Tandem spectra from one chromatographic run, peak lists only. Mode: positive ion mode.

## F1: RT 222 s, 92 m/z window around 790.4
541.2712 46;
557.2360 62;
563.2685 100;
564.2597 66;
579.2220 37;
617.1747 43;
623.2201 40;
641.1249 44;
646.6617 38;
649.1211 39;
658.6273 44;
661.1643 54;
661.6981 35;
671.1444 35;
678.1481 66;
688.6689 44;
696.1213 41;
698.1381 39;
705.1647 52;
716.2906 43;
719.1494 48;
726.5959 60;
731.2752 47;
737.2841 63;
784.3655 59;
803.4387 65;
804.4451 35;
1097.5366 57

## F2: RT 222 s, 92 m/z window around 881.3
472.2502 23;
488.2089 15;
541.2668 25;
542.2842 14;
557.2335 16;
563.2538 100;
564.2552 13;
579.2258 34;
580.2126 15;
602.5876 13;
620.3030 13;
654.6697 15;
684.1148 16;
709.1063 13;
729.6124 16;
737.0168 26;
748.5631 13;
756.2014 18;
772.1338 13;
783.5040 13;
805.5927 19;
817.2861 14;
826.0519 20;
910.4731 16;
931.4531 15;
1022.4654 15;
1028.4750 16;
1098.5134 21

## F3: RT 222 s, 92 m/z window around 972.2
488.2082 13;
541.2601 18;
557.2461 21;
563.2615 100;
564.2551 24;
579.2142 15;
597.3074 14;
705.6110 22;
712.5724 15;
715.3236 19;
760.7246 14;
772.9711 14;
789.0470 24;
796.0743 16;
797.6165 13;
799.1442 16;
815.0473 16;
830.1437 13;
831.6031 14;
839.5659 16;
841.5834 14;
846.0322 13;
856.7150 13;
863.5872 13;
903.9589 17;
911.1619 15;
922.4048 15;
922.5988 17

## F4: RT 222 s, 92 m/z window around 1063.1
472.2404 6;
488.2077 15;
489.2205 9;
541.2827 7;
542.2831 6;
557.2432 6;
563.2565 74;
564.2549 23;
579.2307 14;
921.5063 14;
1006.4838 15;
1007.5172 6;
1012.5023 6;
1012.5403 6;
1013.5226 7;
1014.5065 7;
1081.5316 22;
1082.5323 11;
1084.6157 6;
1085.5398 9;
1097.5104 100;
1097.5924 7;
1098.5172 67;
1098.5900 6;
1099.5109 26;
1100.5034 9;
1103.5107 39;
1104.5287 22

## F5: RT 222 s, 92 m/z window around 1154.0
563.2560 100;
564.2549 28;
579.2331 21;
896.4532 17;
931.4709 21;
937.4755 77;
954.4355 17;
1012.4939 39;
1022.4590 22;
1028.4773 61;
1029.4880 20;
1030.4794 26;
1031.5040 17;
1044.4412 22;
1103.5228 20;
1104.5183 25;
1119.4905 17;
1125.4735 19;
1137.4849 18;
1152.5574 50;
1152.6034 23;
1153.5648 50;
1174.5376 27;
1175.5343 33;
1175.5754 18;
1176.5619 17;
1190.5118 19;
1191.5029 20

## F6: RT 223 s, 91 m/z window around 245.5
129.0992 2;
130.0843 2;
147.1105 5;
187.1416 3;
215.1363 4;
223.0605 2;
246.1282 3;
246.1761 3;
251.6382 3;
260.1513 60;
260.6525 12;
261.1509 5;
262.1376 5;
267.1317 12;
268.1329 2;
274.1190 2;
279.1646 4;
288.1742 100;
288.6738 22;
288.8981 6;
289.1599 10;
289.3994 1;
359.2604 2;
361.2043 12;
362.2077 2;
462.2540 21;
463.2554 4;
472.2352 3

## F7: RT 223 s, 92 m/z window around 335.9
136.0728 8;
182.0783 18;
228.6290 6;
281.0481 49;
282.0474 14;
283.0468 8;
296.8441 21;
297.0803 35;
298.0803 10;
299.0667 14;
301.1393 8;
307.1454 22;
308.0871 8;
315.1304 9;
335.6953 19;
339.1831 100;
339.6847 31;
340.1826 7;
359.1953 7;
359.2611 12;
361.1812 10;
361.2024 32;
362.2079 7;
377.1921 14;
384.8593 15;
435.2205 11;
456.2555 15;
496.2841 14

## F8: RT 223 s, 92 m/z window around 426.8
129.0995 4;
136.0730 7;
182.0794 3;
202.0798 3;
251.0999 5;
259.1011 4;
262.1347 3;
266.1558 3;
330.1387 9;
384.1855 3;
384.8609 90;
385.1942 58;
385.5287 19;
385.8653 4;
386.1953 9;
388.2131 5;
402.1909 5;
404.2070 4;
406.2197 22;
407.2235 5;
444.7613 7;
461.2322 57;
462.2517 100;
463.2547 22;
483.7535 9;
484.2589 5;
541.2665 13;
541.7651 7

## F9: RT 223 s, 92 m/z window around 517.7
204.1017 4;
246.1223 3;
246.1764 2;
274.1190 3;
373.1865 1;
441.7941 6;
442.7958 2;
445.7901 3;
459.8084 2;
483.2153 3;
488.2569 2;
489.2394 2;
496.2816 2;
499.1799 2;
502.2650 5;
503.2717 2;
505.2456 2;
519.2929 100;
520.2948 24;
521.2944 7;
522.2909 2;
523.2446 14;
524.2473 4;
541.2702 11;
542.2776 3;
557.2415 2;
563.2571 7;
564.2621 2

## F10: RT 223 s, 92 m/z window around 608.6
215.1336 1;
262.1360 5;
361.2042 4;
429.2295 1;
462.2516 2;
557.2430 1;
557.3173 2;
569.2565 2;
575.3368 100;
576.3388 27;
576.7863 13;
577.2886 7;
577.3346 5;
577.7883 2;
595.7555 1;
597.3138 5;
598.3180 2;
613.2910 1;
619.2971 1

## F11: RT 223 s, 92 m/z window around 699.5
435.2188 22;
436.2224 6;
557.2402 6;
567.2281 5;
572.7930 5;
575.2227 6;
585.2251 13;
586.2350 5;
591.2297 8;
607.2092 7;
607.7020 6;
621.2560 7;
628.2471 11;
629.2486 7;
648.1736 8;
660.3287 8;
664.2262 6;
665.1801 8;
667.2009 7;
670.3909 21;
677.3544 100;
678.3575 25;
679.3659 11;
699.3328 22;
700.3305 6;
711.1711 7;
715.3017 12;
721.3171 17

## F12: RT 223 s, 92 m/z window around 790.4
557.2346 39;
563.2553 87;
579.2510 49;
588.6430 38;
591.6606 38;
615.2202 43;
615.6135 46;
661.1843 56;
671.1613 61;
697.1121 49;
698.1860 41;
702.1790 54;
708.1317 37;
710.2234 42;
715.3112 100;
717.1617 40;
718.1092 56;
718.1628 42;
727.6237 38;
730.2700 72;
731.0560 38;
737.2913 57;
740.5722 38;
753.2722 51;
761.2414 64;
785.4140 44;
788.3530 61;
803.4439 55

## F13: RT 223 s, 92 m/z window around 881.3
563.2507 100;
565.2688 65;
614.6110 37;
639.1514 29;
643.1779 31;
667.1586 27;
683.1108 32;
691.6332 27;
695.5241 31;
712.5533 28;
716.2978 34;
722.0844 31;
723.1221 41;
726.5122 41;
741.0979 33;
741.6246 28;
751.5814 29;
775.1014 29;
776.2031 26;
777.1169 52;
784.2919 26;
787.1873 29;
792.2006 29;
807.3052 26;
838.0239 30;
875.3120 31;
888.4958 36;
889.5190 50

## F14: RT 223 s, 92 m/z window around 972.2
488.2093 67;
541.2632 47;
563.2542 100;
579.2392 48;
597.2470 39;
647.1436 46;
691.9879 40;
716.3108 48;
716.5175 40;
721.3488 40;
727.5990 43;
744.5771 44;
751.1177 58;
752.6945 50;
767.0880 42;
767.8116 50;
774.2577 50;
774.5156 50;
775.1548 45;
784.2507 56;
808.4328 51;
815.0469 52;
818.5528 46;
820.4800 52;
852.0348 53;
880.6572 48;
932.4592 49;
978.1523 44

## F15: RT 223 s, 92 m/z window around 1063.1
488.1844 25;
499.1931 25;
563.2591 100;
656.6960 31;
694.0378 25;
697.5905 34;
721.2978 34;
727.3718 34;
767.1385 33;
772.0299 40;
773.5154 33;
776.5359 27;
815.7206 41;
819.6059 36;
826.2310 32;
827.8324 37;
835.1849 32;
854.5208 46;
895.0795 33;
927.9083 29;
943.6382 24;
983.6438 25;
1056.4061 26;
1097.5048 79;
1098.4834 47;
1098.5149 61;
1103.5667 26;
1175.4515 25

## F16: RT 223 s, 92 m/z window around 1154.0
563.2554 52;
563.2996 28;
799.3384 33;
859.1044 38;
872.4178 36;
893.0261 27;
913.2419 35;
925.6701 45;
933.8212 28;
937.4891 81;
943.0623 28;
954.4412 32;
955.0639 30;
988.5367 29;
1013.4913 39;
1028.4739 27;
1030.5325 37;
1051.4572 42;
1119.4365 33;
1152.5446 75;
1152.6356 33;
1153.5500 42;
1156.5637 31;
1172.4880 31;
1174.5168 44;
1174.5677 76;
1175.5385 100;
1197.5341 40

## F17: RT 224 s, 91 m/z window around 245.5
147.1108 3;
166.0834 1;
187.1422 2;
215.1368 3;
223.0610 1;
244.1350 2;
246.1262 1;
246.1779 1;
260.1508 24;
260.6532 6;
261.1516 2;
262.1375 4;
267.1321 14;
268.1343 2;
279.1647 4;
288.1741 100;
288.6720 29;
288.8983 3;
289.1639 10;
289.6674 2;
292.6673 1;
359.2618 2;
361.2061 10;
362.2096 2;
462.2538 18;
463.2571 3;
472.2357 2

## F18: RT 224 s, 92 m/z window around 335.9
129.1003 5;
136.0725 6;
182.0782 18;
281.0492 43;
282.0479 12;
283.0479 7;
292.6685 17;
296.8435 39;
297.0787 24;
297.1776 12;
298.0808 7;
299.0686 9;
301.1397 7;
307.1451 11;
308.0859 6;
315.1317 6;
335.6970 16;
339.1842 100;
339.6853 36;
340.1849 7;
358.1571 6;
359.2629 7;
361.2036 24;
387.7354 5;
435.2198 9;
456.2535 9;
479.2571 5;
496.2823 13

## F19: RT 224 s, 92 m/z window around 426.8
129.0987 3;
136.0727 4;
251.1030 3;
262.1374 4;
330.1368 6;
384.1837 4;
384.8600 66;
385.1937 42;
385.5252 13;
386.1965 7;
387.7376 3;
388.2090 5;
402.1901 6;
404.2061 9;
406.2226 15;
407.2237 3;
414.1822 2;
420.1991 3;
435.2180 3;
444.7599 24;
445.2591 8;
461.2305 40;
462.2516 100;
463.2578 23;
472.2426 4;
483.7593 4;
541.2665 8;
541.7648 3

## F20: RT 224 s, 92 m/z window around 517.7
204.0999 4;
274.1185 4;
439.8146 3;
441.7967 18;
442.7976 8;
443.7980 3;
445.7894 8;
459.8122 4;
484.2270 3;
487.2618 8;
488.2638 8;
489.2582 7;
496.2849 5;
502.2604 8;
504.2561 4;
505.2404 5;
506.2729 4;
507.2687 4;
519.2927 100;
520.2939 27;
521.2947 9;
523.2463 32;
524.2471 10;
525.2527 4;
541.2712 13;
557.2385 3;
563.2577 17;
564.2672 3

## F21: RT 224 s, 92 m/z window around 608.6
215.1389 1;
218.0551 1;
262.1372 5;
331.1389 2;
361.2067 3;
429.2324 1;
462.2509 2;
557.3180 1;
569.2601 2;
575.3375 100;
576.3359 51;
576.7812 4;
577.2921 4;
577.3278 9;
577.7883 1;
578.3150 2;
584.3263 4;
597.3160 9;
598.3158 3;
614.2758 1;
619.2930 1;
620.2861 2

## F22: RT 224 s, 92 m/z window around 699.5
254.1441 5;
435.2182 30;
436.2207 9;
506.6776 5;
539.2171 5;
567.2244 6;
585.2254 15;
591.2578 5;
606.1985 7;
607.2035 6;
608.1337 6;
619.1968 5;
628.2610 6;
629.2423 8;
641.1854 5;
670.3835 14;
677.3542 100;
678.3631 35;
679.3676 9;
685.3011 5;
699.3436 23;
700.3369 7;
701.3040 5;
701.3479 6;
705.3716 5;
715.3075 15;
716.3303 7;
721.3320 8

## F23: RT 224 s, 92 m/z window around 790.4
204.0818 48;
545.2261 52;
585.2039 70;
601.1890 66;
614.2578 43;
615.1845 58;
620.2092 65;
635.2692 51;
639.6315 44;
644.1912 64;
655.6965 50;
668.1619 45;
670.6655 45;
697.6512 46;
697.7229 46;
702.1504 100;
703.5489 56;
704.9753 46;
715.3032 57;
716.2626 73;
720.2532 52;
725.1716 47;
737.2758 47;
746.6333 42;
751.1530 42;
759.1106 43;
766.3635 43;
775.0754 48

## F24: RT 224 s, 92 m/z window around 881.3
563.2504 21;
569.2602 18;
597.3163 27;
620.2844 34;
648.9174 21;
670.7509 19;
681.5951 22;
682.5828 22;
684.6564 18;
687.1537 27;
694.2217 25;
697.2259 22;
716.6122 19;
720.5425 18;
725.5953 19;
735.1483 18;
747.0996 23;
753.2463 33;
759.7260 21;
770.2348 19;
773.5552 18;
784.5602 21;
818.6882 24;
840.5147 19;
841.0645 24;
888.5096 100;
889.5575 19;
910.4879 25

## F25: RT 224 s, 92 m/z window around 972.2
138.0525 35;
545.2234 35;
563.2491 33;
620.2639 69;
621.3006 69;
657.6813 43;
688.0762 44;
713.5234 62;
716.5427 45;
728.5339 80;
738.5225 46;
749.0067 46;
761.7150 53;
765.1002 35;
771.0028 100;
778.4807 41;
798.4540 45;
814.5125 36;
818.4443 55;
820.0148 42;
821.9041 49;
836.0388 49;
843.5854 55;
855.0596 56;
888.4332 44;
911.4209 51;
952.5471 43;
1004.3128 34

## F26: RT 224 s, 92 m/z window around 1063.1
204.0873 64;
563.2604 53;
721.3176 60;
741.6855 79;
775.6659 80;
808.4296 91;
822.6652 55;
823.4390 55;
826.0381 69;
833.9581 74;
839.0984 46;
842.9390 65;
848.1600 75;
861.8922 47;
863.5969 47;
873.5666 57;
875.5726 76;
879.4353 85;
885.6559 86;
891.9655 48;
906.8392 48;
918.1619 78;
925.8398 88;
931.1483 59;
936.8997 59;
951.9360 49;
974.4805 100;
1012.5075 76

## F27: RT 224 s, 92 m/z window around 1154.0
529.2708 49;
563.2844 35;
620.2628 48;
620.2901 32;
727.3138 37;
829.0300 32;
849.5451 48;
859.3399 38;
866.7952 38;
870.9037 33;
873.4268 33;
896.4528 44;
898.2828 33;
901.7397 39;
905.3828 50;
932.3593 51;
935.4279 39;
941.6147 40;
947.5020 40;
969.9133 57;
1027.2743 47;
1152.5610 81;
1153.5341 44;
1153.5936 50;
1154.5417 100;
1164.5331 31;
1174.5734 47;
1191.5282 38

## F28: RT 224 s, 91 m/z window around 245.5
147.1103 7;
187.1419 2;
190.0626 2;
215.1354 4;
218.0564 6;
223.0615 3;
244.1362 5;
246.1763 4;
260.1498 20;
260.6497 5;
262.1373 4;
267.1318 18;
268.1330 3;
279.1640 4;
288.1729 98;
288.6657 100;
289.1634 25;
289.6610 7;
290.1706 2;
292.6674 15;
293.1685 3;
331.1403 3;
359.2624 11;
360.2650 2;
361.2049 10;
367.2778 2;
462.2517 17;
463.2541 3

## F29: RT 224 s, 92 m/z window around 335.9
155.1235 9;
182.0783 19;
218.0574 9;
281.0489 43;
282.0503 11;
283.0470 7;
292.6667 88;
293.1689 18;
295.1622 13;
296.8412 42;
297.0794 27;
297.1769 13;
298.0794 8;
299.0671 10;
301.1387 8;
307.6368 11;
335.6968 14;
336.1964 7;
339.1825 100;
339.6844 36;
348.1683 8;
359.2616 16;
361.2018 12;
367.2755 20;
387.7348 7;
435.2182 8;
456.2484 13;
496.2848 13

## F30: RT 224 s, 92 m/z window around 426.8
129.1012 4;
262.1381 4;
330.1351 5;
384.1816 7;
384.8568 44;
385.1885 20;
385.2087 8;
385.5302 8;
386.1970 13;
387.7355 5;
388.2113 9;
389.2118 5;
402.1879 11;
404.2051 30;
405.2065 6;
406.2214 24;
407.2222 7;
408.2294 6;
414.1834 12;
420.2053 11;
444.7593 45;
445.2612 21;
456.2483 4;
461.2308 31;
462.2536 100;
463.2553 22;
483.7546 5;
541.2648 6

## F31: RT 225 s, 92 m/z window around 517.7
204.1024 10;
371.7898 5;
441.8006 33;
442.7953 12;
445.7885 8;
445.8064 5;
459.8076 7;
486.2465 5;
487.2656 14;
488.2621 11;
488.2840 6;
489.2663 5;
490.2745 6;
496.2793 8;
502.2586 9;
504.2594 6;
505.2402 7;
506.2665 6;
507.2612 9;
519.2925 100;
520.2949 19;
521.2884 9;
523.2463 44;
524.2469 9;
524.2657 6;
525.2460 7;
541.2821 5;
565.3038 4

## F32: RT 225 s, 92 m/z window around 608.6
147.1091 1;
218.0558 4;
240.1281 2;
246.1773 1;
262.1370 2;
331.1410 8;
332.1449 1;
361.2004 3;
430.2079 1;
575.3356 54;
576.3212 100;
576.7833 3;
577.3182 25;
578.3167 7;
584.3275 17;
585.3282 4;
597.3181 4;
598.2971 9;
599.2848 1;
606.3030 2;
613.2870 1;
614.2548 2;
615.2652 1;
619.2939 1;
620.2745 8;
621.2784 2;
622.2741 2;
628.2914 3

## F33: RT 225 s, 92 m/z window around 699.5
435.2182 21;
436.2297 8;
539.2371 7;
545.2385 13;
585.2453 6;
608.2072 7;
620.2756 14;
627.2630 7;
628.2433 8;
629.2258 10;
630.2219 7;
631.2267 7;
636.2529 9;
637.2415 9;
644.2501 7;
652.2047 7;
658.2841 7;
670.3872 24;
671.3836 9;
677.3588 100;
678.3557 33;
679.3525 12;
699.3508 19;
700.3419 14;
715.3110 15;
716.3075 9;
721.3206 8;
723.3613 8

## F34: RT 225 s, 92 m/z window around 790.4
204.0832 53;
529.2627 45;
545.2608 48;
585.1937 56;
594.6130 39;
606.6190 53;
619.5778 40;
620.0497 40;
621.2611 64;
636.2470 45;
639.6848 63;
652.2255 45;
656.5473 59;
659.2111 46;
673.2087 42;
676.4478 49;
703.1680 59;
705.6691 59;
707.2873 38;
715.3040 100;
725.1509 38;
726.1969 43;
728.2676 43;
730.2679 72;
731.2721 72;
732.6411 67;
739.1704 68;
751.1453 54

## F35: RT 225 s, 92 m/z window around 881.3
584.5959 33;
620.2758 56;
622.2776 34;
653.2175 40;
682.5426 36;
695.6063 41;
699.1351 36;
706.6253 37;
715.2943 48;
715.3335 41;
721.7059 37;
729.7018 42;
737.8638 37;
738.3179 37;
742.5444 38;
743.3961 42;
749.1124 82;
749.5419 42;
754.4571 64;
755.0474 35;
759.4957 36;
773.5874 38;
777.3292 43;
786.0813 43;
827.5201 37;
882.4554 54;
888.5123 100;
889.5104 74

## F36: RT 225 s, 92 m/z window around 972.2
138.0555 41;
529.2833 52;
545.2341 53;
620.2629 80;
628.2889 42;
699.0516 50;
745.1202 41;
752.2676 36;
766.4355 36;
772.5420 37;
772.6903 42;
773.0944 37;
780.1116 39;
781.0852 100;
781.7757 53;
783.4819 47;
787.0148 48;
796.2134 53;
797.6744 43;
806.2190 43;
807.3746 48;
817.8908 43;
840.2745 49;
844.5871 49;
847.5364 49;
857.9760 33;
878.0677 33;
930.5549 69

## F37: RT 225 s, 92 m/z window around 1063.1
138.0513 63;
168.0636 73;
204.0939 59;
529.2849 69;
545.2329 70;
598.2966 61;
620.2762 83;
653.1924 77;
753.2560 55;
770.5740 69;
782.5556 56;
797.4559 56;
812.6061 57;
818.0275 100;
832.6710 72;
843.5446 58;
861.4717 78;
864.5590 59;
876.9153 59;
887.7008 74;
888.7744 50;
911.4294 50;
912.4896 50;
914.9603 50;
917.6470 50;
948.5269 51;
967.5507 52;
1075.5481 76

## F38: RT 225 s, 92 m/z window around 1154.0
138.0569 46;
529.2577 44;
620.2966 87;
628.2848 51;
854.5751 64;
866.0470 77;
872.5603 60;
883.3253 78;
885.9819 65;
906.4523 79;
912.2309 44;
926.3292 44;
930.8976 45;
932.8633 45;
936.5587 80;
940.1910 45;
959.4056 90;
978.1819 73;
994.5055 46;
1002.9425 74;
1012.8740 65;
1036.7893 47;
1045.7894 47;
1144.4821 49;
1152.5660 69;
1153.5679 69;
1174.5590 100;
1191.5378 50

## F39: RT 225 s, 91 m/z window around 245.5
130.0843 2;
147.1103 7;
190.0619 3;
201.0302 3;
218.0564 9;
223.0603 2;
240.1311 2;
244.1361 2;
246.1780 4;
260.1499 9;
260.6504 2;
262.1383 1;
267.1315 6;
279.1610 2;
288.1717 24;
288.6634 100;
289.1633 23;
289.6619 9;
290.1635 2;
292.6678 17;
293.1674 3;
331.1401 4;
359.2624 16;
360.2657 3;
361.2058 2;
367.2764 2;
430.2065 2;
462.2506 5

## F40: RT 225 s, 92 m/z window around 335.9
155.1231 10;
182.0783 9;
189.0832 6;
217.0793 16;
218.0580 11;
254.1916 6;
281.0478 32;
282.0474 8;
292.6678 100;
293.1676 19;
293.6671 7;
295.1631 23;
296.8426 16;
297.0791 20;
299.0683 8;
307.6318 14;
315.6183 6;
330.1628 8;
331.1441 7;
335.6951 12;
339.1832 48;
339.6841 14;
348.1743 46;
349.1753 7;
359.2595 18;
367.2754 23;
456.2541 10;
496.2836 6

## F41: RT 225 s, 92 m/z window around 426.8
331.1375 6;
384.1783 9;
384.8558 17;
384.8723 8;
385.1899 13;
386.1990 28;
387.1974 8;
388.2106 22;
389.2214 7;
390.2219 7;
402.1902 29;
403.1993 7;
404.2072 100;
405.2068 26;
406.2226 99;
407.2253 23;
408.2271 13;
414.1516 6;
414.1808 23;
420.1982 21;
420.2191 7;
430.2072 12;
444.7571 40;
445.2609 10;
456.2506 9;
461.2342 18;
462.2512 66;
463.2537 13

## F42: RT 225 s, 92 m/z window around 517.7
204.1020 13;
371.7910 9;
441.8001 48;
442.7959 18;
443.8004 13;
445.7902 22;
446.7920 7;
459.8071 7;
486.2400 9;
487.2648 6;
488.2724 21;
489.2690 7;
490.2648 9;
493.2084 22;
496.2833 10;
502.2672 14;
504.2542 7;
506.2727 19;
507.2616 18;
510.2809 7;
519.2901 100;
520.2922 21;
521.3026 7;
523.2449 55;
524.2497 25;
527.3078 11;
530.2725 7;
563.2855 6

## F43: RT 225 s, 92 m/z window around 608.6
147.1117 1;
218.0586 6;
240.1310 3;
246.1805 2;
331.1402 10;
332.1425 1;
402.2166 1;
430.2131 2;
470.1999 1;
575.3384 17;
576.3156 100;
577.3163 26;
578.3163 7;
579.3182 1;
584.3278 18;
585.3317 4;
586.3259 1;
598.2948 7;
599.2950 3;
600.2796 1;
606.3146 2;
614.2565 3;
620.2731 4

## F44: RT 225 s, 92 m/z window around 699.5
435.2129 16;
435.2430 11;
539.2322 11;
545.2318 18;
546.2324 10;
549.6819 11;
561.2071 10;
614.2563 18;
620.2783 15;
620.6848 9;
629.2130 13;
629.2343 13;
630.2405 23;
630.8817 10;
636.2391 12;
638.2275 11;
652.2111 14;
652.2473 10;
664.2316 16;
670.3838 39;
671.3879 17;
677.3574 100;
678.3507 26;
678.3796 18;
679.3594 10;
689.1728 10;
699.3415 21;
721.3181 14

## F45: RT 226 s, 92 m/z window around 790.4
138.0541 48;
168.0663 53;
204.0827 50;
529.2627 47;
567.6678 55;
581.6710 39;
604.6755 44;
620.2770 75;
621.1292 75;
621.9082 40;
627.8501 47;
629.2178 40;
634.7926 40;
644.0043 41;
658.1894 43;
663.8600 55;
666.7253 46;
671.1749 42;
678.9323 42;
706.4865 47;
715.3136 100;
719.1975 43;
720.1471 41;
721.3082 57;
722.2872 38;
748.1385 39;
754.2516 59;
824.5361 49

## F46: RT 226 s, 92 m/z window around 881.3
138.0511 37;
168.0646 65;
204.0857 68;
366.1313 36;
620.2798 62;
636.2568 67;
642.6169 36;
669.5211 48;
681.5256 42;
684.1815 42;
696.2585 42;
700.5341 35;
741.6136 44;
750.5182 39;
757.4633 39;
766.5523 49;
768.2173 35;
770.6066 47;
775.0952 69;
783.3257 40;
787.0347 35;
792.0897 45;
830.1261 41;
846.4045 47;
888.4760 58;
910.4872 43;
911.4826 43;
922.0158 100

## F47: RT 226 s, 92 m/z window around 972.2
138.0515 57;
168.0645 63;
204.0848 100;
366.1340 29;
529.2703 63;
545.2215 52;
620.2666 89;
647.6804 30;
696.6292 39;
704.4349 40;
710.1700 35;
715.3385 40;
718.6779 31;
726.1434 27;
740.5731 32;
745.6495 34;
749.8892 34;
761.8179 28;
767.0423 35;
807.1207 33;
815.0499 52;
823.0823 36;
832.5658 34;
846.0674 29;
868.0756 29;
873.0916 37;
877.7246 44;
952.5419 31

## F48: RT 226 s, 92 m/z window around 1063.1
126.0557 50;
138.0538 69;
168.0663 100;
204.0836 88;
620.2640 94;
713.6401 42;
729.1387 56;
788.8415 88;
802.2803 44;
806.0242 59;
807.4937 45;
818.0477 45;
838.0636 61;
868.5722 39;
882.0007 39;
891.8671 39;
897.0775 55;
913.6080 71;
914.5188 40;
915.4767 55;
917.2985 40;
940.4518 40;
946.6011 64;
966.8107 41;
971.3030 49;
975.4783 41;
986.4329 41;
1181.8600 45

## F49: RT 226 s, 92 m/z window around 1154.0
138.0498 29;
168.0588 26;
204.0824 59;
366.1369 29;
579.2416 24;
598.3002 25;
620.2631 100;
770.5186 24;
816.0414 37;
840.7813 25;
842.4439 25;
845.5153 27;
847.3077 38;
878.5278 43;
897.3762 30;
901.5881 32;
901.9993 34;
905.3577 39;
907.1395 45;
919.4626 30;
932.1559 35;
940.0211 44;
984.0701 31;
1014.9089 23;
1033.2247 23;
1147.5774 24;
1150.5242 24;
1199.5576 25

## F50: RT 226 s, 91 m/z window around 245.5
130.0843 2;
147.1106 6;
185.1609 1;
190.0605 3;
201.0286 2;
218.0574 8;
223.0611 3;
244.1360 1;
246.1779 4;
260.1499 7;
260.6495 2;
267.0606 2;
267.1323 2;
279.1578 2;
281.0476 1;
288.1729 10;
288.6620 100;
289.1628 22;
289.6622 8;
290.1632 2;
292.6688 17;
293.1689 2;
331.1401 3;
359.2614 14;
360.2669 3;
367.2760 2;
430.2118 1;
462.2512 2

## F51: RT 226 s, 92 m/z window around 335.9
132.0994 3;
155.1242 4;
182.0795 3;
189.0853 16;
217.0798 35;
218.0600 4;
281.0478 18;
282.0482 5;
292.6666 34;
293.1685 7;
295.1630 15;
297.0806 13;
298.0781 3;
299.0672 4;
307.6328 4;
317.1691 4;
330.1612 14;
335.6951 7;
339.1838 12;
339.6844 4;
348.1748 100;
349.1763 16;
356.5176 16;
356.8549 6;
359.2628 8;
367.2772 9;
370.1535 4;
456.2501 5

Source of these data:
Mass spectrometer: TripleTOF 6600
